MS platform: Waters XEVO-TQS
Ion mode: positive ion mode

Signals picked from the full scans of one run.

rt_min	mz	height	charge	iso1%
8.92	415.179	1.0e7	-	-
8.92	415.307	8.6e6	-	-
8.92	123.055	8.3e6	-	-
8.92	415.243	8.1e6	-	-
8.92	415.115	8.0e6	-	-
8.92	415.051	7.9e6	-	-
8.92	393.025	7.5e6	-	-
8.92	69.578	6.8e6	-	-
8.92	123.183	6.4e6	-	-
8.92	68.938	5.4e6	-	-
8.94	69.771	1.0e7	-	-
8.94	135.095	8.3e6	-	-
8.94	125.424	7.4e6	-	-
8.94	415.499	6.6e6	-	-
8.94	69.194	6.1e6	-	-
8.96	134.710	8.1e6	-	-
8.96	91.033	6.7e6	-	-
8.96	179.218	6.6e6	-	-
8.96	393.473	5.9e6	-	-
8.97	97.182	7.9e6	-	-
8.97	295.058	7.2e6	-	-
8.97	81.171	6.7e6	-	-
8.97	90.969	5.7e6	-	-
8.99	70.091	9.8e6	-	-
8.99	97.118	7.9e6	-	-
8.99	335.142	7.4e6	-	-
8.99	94.748	7.1e6	-	-
8.99	335.398	6.9e6	-	-
8.99	81.235	6.6e6	-	-
8.99	151.105	5.8e6	-	-
8.99	718.268	5.4e6	-	-
8.99	511.987	5.3e6	-	-
9.01	335.078	7.6e6	-	-
9.01	292.881	7.6e6	-	-
9.01	95.324	7.5e6	-	-
9.01	617.114	7.4e6	-	-
9.01	631.775	7.1e6	-	-
9.01	144.573	7.0e6	-	-
9.01	441.174	6.9e6	-	-
9.01	90.905	5.9e6	-	-
